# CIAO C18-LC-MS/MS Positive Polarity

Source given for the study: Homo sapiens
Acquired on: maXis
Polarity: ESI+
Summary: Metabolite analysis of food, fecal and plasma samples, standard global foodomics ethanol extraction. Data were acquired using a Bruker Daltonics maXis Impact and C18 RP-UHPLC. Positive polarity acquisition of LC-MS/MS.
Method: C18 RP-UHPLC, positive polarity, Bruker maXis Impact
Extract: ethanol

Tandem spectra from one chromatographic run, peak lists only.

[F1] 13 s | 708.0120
84.912|12% 86.910|8% 112.895|5% 122.926|82%
124.922|13% 165.969|6% 206.887|100% 208.883|14%
223.026|14% 236.904|15% 274.879|10% 280.816|5%
290.847|78% 291.854|6% 292.848|14% 320.868|20%

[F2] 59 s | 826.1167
159.092|2% 188.071|18% 189.077|3% 205.097|16%
206.099|4% 209.078|5% 622.028|100% 623.032|10%
644.004|5%

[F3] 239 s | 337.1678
109.063|2% 123.081|3% 124.077|10% 136.076|30%
137.081|4% 139.008|3% 164.071|100% 165.054|2%
165.074|8% 166.079|2% 181.086|3% 182.082|12%
183.084|2% 209.079|5% 335.155|4%

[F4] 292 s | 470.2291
123.042|15% 123.082|7% 139.076|5% 151.074|9%
169.084|5% 181.084|7% 193.083|5% 195.101|6%
197.079|7% 207.099|7% 209.079|24% 211.095|6%
223.093|8% 255.121|6% 267.121|12% 283.115|9%
311.108|5% 311.146|7% 325.158|8% 345.147|100%
346.149|20% 467.226|5%

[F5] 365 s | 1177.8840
339.269|6% 357.280|100% 358.282|28% 359.285|3%
375.290|24% 376.295|5% 391.285|3%

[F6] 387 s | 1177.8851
339.269|9% 340.273|2% 357.280|100% 358.283|39%
359.286|5% 375.290|28% 376.294|7% 393.300|3%
767.582|5% 768.585|2% 785.593|23% 786.596|13%
787.600|3%

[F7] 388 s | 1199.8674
415.283|100% 416.286|27% 417.289|4% 433.293|8%
434.296|2% 807.574|17% 808.578|10% 809.578|3%

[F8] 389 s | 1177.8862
339.269|12% 340.272|3% 357.280|100% 358.283|48%
359.286|6% 375.290|32% 376.294|8% 393.301|4%
767.583|5% 768.586|3% 785.593|23% 786.596|13%
787.600|3%

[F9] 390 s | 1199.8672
413.267|6% 415.283|100% 416.286|26% 417.289|4%
433.293|8% 807.573|16% 808.577|9% 809.579|3%

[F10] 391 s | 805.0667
357.280|17% 358.282|5% 413.267|15% 414.270|4%
415.282|100% 416.286|23% 417.288|3% 433.293|8%
608.420|3% 608.922|3%

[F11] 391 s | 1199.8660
413.267|4% 415.283|100% 416.286|25% 417.289|4%
433.293|8% 807.574|15% 808.578|9% 809.578|3%

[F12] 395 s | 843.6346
123.043|2% 287.201|2% 357.280|15% 358.285|3%
379.300|3% 397.311|100% 398.314|35% 399.316|4%
415.320|59% 416.324|19% 417.329|3%

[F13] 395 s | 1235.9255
123.081|3% 131.071|2% 137.058|3% 197.080|4%
339.268|2% 357.280|33% 358.284|5% 375.290|3%
379.305|4% 397.310|60% 398.314|14% 399.317|3%
415.321|100% 416.325|30% 417.330|5% 433.330|5%
451.341|3% 622.027|3% 825.623|2% 826.632|2%
843.635|10% 844.635|6%

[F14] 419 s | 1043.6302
109.102|58% 119.086|57% 121.102|66% 129.055|51%
135.118|62% 145.102|50% 147.118|71% 149.133|65%
157.103|47% 159.117|82% 161.133|64% 173.134|60%
187.149|57% 189.165|77% 201.164|49% 203.180|50%
225.076|49% 283.207|44% 429.266|50% 571.453|51%
699.498|95% 717.509|100%

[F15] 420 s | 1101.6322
99.042|1% 123.080|2% 139.077|1% 153.093|1%
161.133|1% 164.059|1% 179.104|1% 195.103|1%
197.077|1% 209.080|2% 223.097|1% 253.144|1%
271.114|1% 283.119|1% 429.267|1% 622.034|1%
783.422|1% 879.449|1% 880.439|1% 1099.134|1%
1099.616|1% 1101.634|100%

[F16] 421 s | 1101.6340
95.087|3% 123.042|8% 123.081|4% 137.058|4%
139.076|3% 140.039|2% 179.072|3% 193.085|2%
211.092|3% 235.064|2% 237.076|2% 254.145|2%
269.136|3% 283.118|3% 341.154|2% 381.187|3%
471.227|3% 474.236|3% 551.276|2% 589.281|2%
622.037|2% 1101.634|100%

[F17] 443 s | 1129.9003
149.133|3% 163.149|2% 169.123|2% 177.165|2%
195.139|3% 209.154|2% 223.170|2% 245.227|2%
249.186|3% 263.201|2% 323.274|4% 341.285|14%
342.288|4% 359.295|100% 360.299|27% 361.302|3%

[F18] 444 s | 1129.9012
135.117|2% 149.133|4% 163.149|4% 169.123|4%
177.165|4% 191.180|3% 195.139|5% 209.154|4%
223.170|4% 237.186|3% 245.227|4% 249.186|4%
263.201|4% 277.217|2% 323.274|7% 341.285|20%
342.288|5% 359.296|100% 360.299|38% 361.302|5%
699.571|3% 735.593|2%

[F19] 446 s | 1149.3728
341.284|6% 357.278|6% 358.284|3% 359.295|41%
360.300|11% 399.289|100% 400.291|26% 401.293|4%
557.414|7% 557.910|4% 736.555|6% 737.059|5%
737.554|3% 755.531|14% 756.534|8% 757.541|3%
772.580|3% 773.079|3% 773.543|8% 774.541|4%
1113.812|4% 1114.821|3%

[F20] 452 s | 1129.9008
135.117|2% 149.133|3% 169.123|3% 177.164|4%
191.180|3% 195.138|5% 209.154|4% 223.169|3%
245.229|3% 249.184|3% 263.201|3% 323.272|4%
339.268|6% 341.284|15% 342.288|4% 357.280|29%
358.284|9% 359.295|100% 360.298|30% 361.303|4%
375.289|27% 376.294|7%

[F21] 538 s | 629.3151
97.064|24% 123.043|78% 123.082|37% 137.058|55%
179.107|24% 181.084|45% 197.079|45% 209.079|44%
211.094|31% 253.105|25% 255.121|46% 267.119|22%
293.137|22% 295.154|28% 311.144|25% 313.163|43%
323.148|26% 327.144|33% 329.157|100% 341.161|29%
367.177|22% 385.184|27%

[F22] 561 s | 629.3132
97.065|24% 123.042|100% 123.080|35% 137.058|53%
181.083|65% 183.063|41% 195.099|31% 197.079|61%
209.079|42% 211.093|28% 255.121|48% 267.122|26%
295.153|32% 309.131|41% 313.161|41% 323.147|35%
325.161|27% 329.157|88% 341.157|56% 357.151|28%
385.183|31% 627.327|29%

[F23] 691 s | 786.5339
122.097|4% 123.043|5% 123.083|6% 124.087|100%
125.091|7% 181.084|5% 209.080|5% 255.122|7%
329.157|4% 385.187|5% 387.197|8% 425.215|5%
439.201|7% 495.267|28% 496.268|9% 551.328|39%
552.335|16% 553.338|5% 607.394|46% 608.394|19%
663.456|36% 664.461|18%

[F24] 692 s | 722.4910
97.066|3% 123.081|6% 181.086|4% 195.101|4%
209.078|3% 329.157|4% 439.203|15% 440.207|5%
495.267|84% 496.270|28% 497.274|6% 551.330|100%
552.333|35% 553.337|6% 607.392|86% 608.396|38%
609.399|8% 663.453|62% 664.456|30% 665.461|7%
685.436|16% 686.441|5%

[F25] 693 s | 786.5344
122.098|4% 123.043|3% 123.082|5% 124.087|100%
125.091|9% 137.058|4% 195.100|3% 237.111|2%
255.121|3% 403.197|3% 439.204|7% 495.266|33%
496.270|11% 551.328|43% 552.332|19% 553.329|3%
607.391|39% 608.392|18% 609.398|3% 663.452|32%
664.457|17% 665.466|4%

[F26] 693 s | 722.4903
123.041|2% 123.081|3% 137.096|2% 181.084|2%
255.120|2% 383.141|3% 439.206|19% 440.207|4%
495.266|95% 496.271|36% 497.275|7% 551.329|100%
552.332|38% 553.335|6% 607.391|90% 608.396|38%
609.400|7% 663.454|54% 664.457|27% 665.464|7%
685.436|18% 686.438|5%

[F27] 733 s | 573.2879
123.042|68% 137.058|37% 177.090|18% 179.067|17%
181.084|51% 183.065|18% 193.084|27% 195.101|42%
197.078|55% 209.078|30% 211.096|25% 237.111|26%
253.105|24% 255.121|38% 267.120|28% 269.139|20%
295.151|22% 311.144|19% 313.160|31% 329.157|100%
571.466|21% 573.288|23%

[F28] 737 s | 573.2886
123.043|69% 137.058|44% 181.084|65% 183.064|36%
193.084|28% 195.099|57% 197.078|34% 209.077|33%
211.095|23% 223.096|25% 235.131|24% 237.110|39%
251.128|25% 255.121|58% 309.168|26% 311.145|29%
313.163|46% 329.157|100% 571.269|24% 571.310|25%
571.475|30% 573.294|24%

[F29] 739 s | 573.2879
123.042|74% 137.057|58% 181.085|40% 183.061|32%
193.083|29% 195.100|27% 197.079|55% 209.078|22%
211.097|37% 223.094|24% 237.109|22% 255.120|77%
267.122|20% 295.151|27% 297.133|23% 309.168|31%
313.163|40% 325.160|25% 329.157|100% 571.313|27%
571.500|23% 573.288|25%

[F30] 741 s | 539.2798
123.043|100% 179.069|23% 181.083|37% 183.063|20%
195.099|28% 197.079|26% 209.078|38% 223.095|35%
235.133|40% 237.110|47% 251.125|35% 255.120|38%
277.143|23% 279.121|29% 282.280|50% 291.157|22%
293.133|20% 295.116|36% 295.155|33% 335.183|19%
537.261|31% 539.283|27%

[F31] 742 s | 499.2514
123.042|100% 137.058|20% 163.073|20% 177.087|28%
179.068|28% 179.105|21% 181.084|60% 183.063|20%
193.083|29% 195.101|46% 197.079|37% 209.080|34%
223.094|32% 235.131|29% 237.112|47% 251.128|26%
255.120|76% 267.121|28% 293.136|20% 369.190|19%
497.272|21% 499.255|24%

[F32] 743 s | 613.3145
123.042|81% 137.058|44% 179.068|25% 181.083|63%
183.063|32% 195.099|56% 197.078|51% 209.079|64%
223.097|41% 237.110|43% 239.090|30% 255.120|52%
295.151|36% 307.152|30% 309.131|36% 311.144|44%
313.164|50% 323.149|31% 325.162|26% 329.158|100%
341.156|40% 613.322|28%

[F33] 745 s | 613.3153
123.042|100% 137.057|67% 165.051|26% 179.070|25%
181.085|93% 195.101|40% 197.079|49% 209.079|53%
223.095|26% 237.109|60% 251.128|30% 255.122|64%
267.120|26% 295.151|38% 309.133|39% 311.149|62%
313.162|65% 325.163|25% 327.139|27% 329.158|90%
341.158|57% 613.323|39%

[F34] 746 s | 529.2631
123.043|100% 137.059|52% 179.069|26% 179.103|21%
181.083|53% 183.062|24% 195.100|43% 197.079|57%
209.081|60% 211.095|24% 223.092|36% 237.110|21%
239.090|27% 251.125|26% 255.120|71% 265.108|22%
267.120|33% 279.125|27% 281.095|21% 283.115|23%
325.164|23% 329.157|28%

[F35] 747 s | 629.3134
123.042|41% 137.057|22% 138.064|15% 181.084|29%
183.066|16% 195.100|19% 197.078|29% 209.079|33%
211.094|17% 223.093|16% 237.110|21% 253.104|16%
255.120|34% 297.132|14% 309.132|14% 313.163|31%
323.148|27% 325.162|19% 327.179|14% 329.158|100%
330.162|14% 341.156|27%

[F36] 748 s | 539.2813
121.063|32% 123.042|100% 177.090|35% 179.069|29%
179.104|27% 181.084|49% 183.063|26% 193.085|39%
195.098|32% 197.078|47% 209.080|33% 221.116|34%
223.096|44% 235.131|32% 237.109|42% 251.125|35%
277.142|26% 282.281|30% 293.138|29% 295.153|56%
537.257|28% 539.286|36%

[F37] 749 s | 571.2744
123.042|76% 137.058|41% 179.105|31% 181.084|100%
183.063|42% 193.083|29% 195.100|61% 197.080|71%
209.079|70% 223.094|39% 237.113|32% 251.127|32%
253.105|35% 255.122|60% 267.121|39% 309.131|38%
311.147|43% 313.161|57% 323.146|27% 329.156|88%
569.295|28% 571.272|29%

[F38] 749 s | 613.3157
123.043|78% 137.058|43% 181.083|70% 183.064|33%
193.085|31% 195.101|40% 197.079|40% 209.079|41%
235.132|32% 237.110|42% 251.124|32% 255.121|44%
295.115|34% 295.154|43% 309.168|33% 311.148|44%
313.164|40% 323.147|35% 325.163|31% 329.158|100%
341.157|42% 613.323|32%

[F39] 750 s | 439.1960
123.042|100% 124.087|23% 163.074|20% 179.068|33%
181.084|39% 193.083|42% 197.079|32% 209.080|69%
223.096|24% 225.076|20% 235.131|29% 237.109|33%
239.091|20% 251.088|19% 251.125|52% 267.121|38%
293.139|19% 307.148|19% 309.167|20% 379.207|21%
437.217|47% 439.196|23%

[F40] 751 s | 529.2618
123.042|100% 137.057|36% 163.073|23% 177.089|22%
179.068|17% 181.085|40% 183.064|18% 193.083|17%
195.101|42% 197.080|41% 209.078|74% 223.095|42%
237.110|29% 253.141|17% 255.121|31% 265.104|17%
267.122|45% 283.116|24% 295.153|18% 325.161|21%
329.159|34% 339.179|23%

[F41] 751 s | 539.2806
123.043|100% 179.067|30% 181.084|83% 183.062|26%
193.084|40% 195.101|56% 197.079|28% 209.078|52%
223.092|33% 235.132|52% 237.110|63% 251.125|39%
255.122|30% 279.122|37% 282.278|34% 293.137|26%
293.171|27% 295.117|30% 295.153|43% 537.266|34%
537.305|28% 539.281|45%

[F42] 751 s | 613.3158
123.042|92% 137.057|44% 181.085|59% 183.063|39%
193.085|26% 195.099|34% 197.080|31% 209.080|60%
223.094|37% 237.112|55% 251.127|33% 253.104|34%
255.120|61% 267.120|29% 295.150|40% 309.167|31%
311.148|50% 313.163|57% 325.160|27% 329.157|100%
341.157|50% 353.158|33%

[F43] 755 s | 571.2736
123.043|95% 137.057|67% 165.053|28% 177.091|28%
181.084|96% 183.064|45% 193.084|40% 195.100|73%
197.079|92% 209.080|60% 211.094|37% 223.096|44%
237.109|53% 251.127|33% 253.105|36% 253.141|28%
255.120|71% 295.154|38% 313.162|40% 325.161|34%
329.158|100% 569.290|36%

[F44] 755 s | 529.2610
121.063|23% 123.042|88% 137.057|42% 165.052|24%
181.085|59% 183.064|28% 195.100|38% 197.080|53%
207.098|24% 209.079|100% 211.095|41% 221.115|33%
223.096|36% 237.110|28% 251.126|28% 255.120|65%
267.121|58% 281.134|29% 283.117|27% 311.151|26%
329.157|28% 529.256|22%

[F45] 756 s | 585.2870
123.042|93% 137.058|36% 177.088|24% 181.084|40%
183.063|35% 193.084|23% 195.099|35% 197.078|53%
209.079|59% 211.095|24% 223.094|28% 237.111|37%
239.090|24% 255.122|54% 267.120|38% 283.116|23%
295.153|31% 313.165|41% 323.148|27% 325.163|26%
329.157|100% 341.158|32%

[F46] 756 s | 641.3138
123.042|75% 137.058|75% 181.083|50% 183.062|44%
193.082|40% 195.100|31% 197.079|62% 209.078|82%
223.096|59% 237.109|32% 255.120|57% 295.152|53%
311.147|31% 313.163|44% 323.147|35% 325.161|32%
329.159|100% 337.165|32% 341.158|46% 369.188|31%
385.183|29% 641.316|29%

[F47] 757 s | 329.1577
95.083|6% 121.064|21% 123.042|44% 123.079|6%
136.049|7% 137.057|18% 138.062|12% 165.053|21%
179.071|11% 181.085|35% 183.062|63% 184.067|7%
195.101|8% 197.079|45% 223.098|8% 253.105|11%
255.121|100% 256.126|7% 269.143|7% 299.109|11%
327.175|7% 329.156|28%

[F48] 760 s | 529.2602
123.043|100% 137.057|43% 179.067|26% 181.084|60%
193.084|26% 195.100|30% 197.080|37% 209.079|75%
223.095|26% 235.132|23% 237.111|25% 239.088|29%
251.126|27% 255.121|45% 265.106|20% 267.120|49%
271.117|29% 283.115|34% 297.132|24% 325.162|22%
329.155|24% 339.180|23%

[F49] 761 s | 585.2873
123.042|81% 137.058|54% 179.067|33% 179.105|26%
181.085|62% 183.062|31% 193.084|31% 195.100|34%
197.079|51% 209.079|55% 255.122|46% 267.122|29%
283.117|23% 295.152|26% 311.149|33% 313.162|41%
325.164|23% 329.156|100% 339.141|24% 341.156|49%
583.287|28% 585.284|27%

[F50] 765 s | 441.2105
121.064|17% 123.042|100% 137.056|26% 177.089|35%
179.104|25% 181.084|45% 183.063|33% 193.084|41%
195.100|24% 197.079|31% 209.079|60% 223.096|35%
235.130|29% 237.111|62% 251.090|17% 251.124|21%
253.104|16% 255.122|49% 267.120|31% 295.152|24%
311.148|17% 439.230|36%

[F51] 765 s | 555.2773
123.042|100% 137.057|35% 165.053|21% 177.090|24%
181.085|69% 183.062|25% 193.084|33% 195.100|31%
197.080|41% 209.080|30% 221.115|21% 223.094|33%
237.109|49% 251.127|21% 253.107|36% 255.122|36%
295.115|22% 295.153|27% 309.130|21% 311.147|35%
313.163|28% 555.275|30%

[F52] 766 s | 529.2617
123.043|100% 137.058|69% 179.068|27% 179.105|20%
181.085|72% 193.084|35% 195.100|36% 197.078|63%
207.098|23% 209.079|62% 211.093|20% 237.111|37%
251.126|20% 255.120|33% 267.121|46% 269.136|19%
281.138|21% 283.115|24% 325.160|19% 329.159|33%
339.178|21% 529.259|24%

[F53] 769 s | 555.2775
123.042|100% 137.058|45% 179.070|26% 181.084|70%
193.083|29% 195.101|61% 197.079|46% 209.079|47%
221.117|32% 223.093|40% 235.130|26% 237.110|40%
251.127|46% 255.120|55% 265.108|27% 293.135|44%
295.155|34% 309.132|26% 309.169|25% 311.147|39%
313.162|31% 553.292|29%

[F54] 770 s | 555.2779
123.043|100% 137.058|37% 179.070|26% 181.084|50%
193.084|25% 195.099|40% 197.079|26% 209.080|26%
221.116|27% 223.095|40% 235.133|21% 237.110|40%
239.126|21% 251.127|29% 253.105|23% 253.140|23%
255.122|39% 267.122|22% 295.153|30% 311.146|25%
313.160|24% 553.257|25%

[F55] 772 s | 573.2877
123.043|100% 137.058|55% 179.068|29% 181.084|61%
183.064|26% 193.085|29% 195.100|52% 197.079|57%
209.081|49% 211.095|26% 237.107|25% 251.127|33%
253.142|25% 255.120|49% 267.123|32% 295.153|29%
297.132|26% 311.148|31% 313.161|35% 323.148|31%
329.160|100% 573.288|42%

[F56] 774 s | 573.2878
123.042|71% 137.059|54% 181.085|50% 183.065|39%
195.099|37% 197.079|66% 209.079|35% 211.095|20%
223.096|22% 237.112|24% 251.126|19% 253.105|23%
255.121|57% 267.120|29% 295.153|25% 311.145|27%
313.162|27% 329.158|100% 330.161|21% 571.276|20%
571.472|19% 573.294|20%

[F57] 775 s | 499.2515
121.063|23% 123.042|100% 137.058|35% 177.089|25%
179.068|25% 179.104|24% 181.084|90% 183.063|26%
193.084|31% 195.100|57% 209.079|46% 221.115|21%
223.095|31% 235.129|35% 237.110|54% 251.126|33%
253.105|38% 253.141|25% 255.122|65% 267.118|24%
295.151|49% 499.251|26%

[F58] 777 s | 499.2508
121.063|36% 123.043|100% 137.060|49% 177.087|31%
181.085|67% 183.063|39% 193.084|32% 195.100|49%
197.079|39% 209.079|73% 221.115|35% 223.093|50%
235.131|54% 237.110|55% 251.125|40% 253.104|37%
255.121|83% 267.119|37% 295.153|37% 311.148|26%
497.270|28% 499.250|29%

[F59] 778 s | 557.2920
123.042|100% 137.058|50% 179.069|27% 181.083|74%
183.066|32% 195.100|37% 197.079|41% 209.078|31%
223.094|26% 235.130|27% 237.110|46% 251.128|33%
253.105|22% 255.121|42% 267.118|22% 283.116|23%
295.152|38% 309.169|25% 311.148|26% 313.162|26%
329.157|28% 557.292|33%

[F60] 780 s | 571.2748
123.042|100% 137.058|58% 181.084|57% 193.083|31%
195.099|57% 197.079|51% 209.079|67% 211.094|31%
223.096|33% 237.111|42% 251.125|33% 255.120|39%
265.104|29% 267.121|34% 295.154|35% 309.169|29%
311.147|30% 313.161|31% 325.163|30% 329.159|88%
569.291|31% 571.277|33%
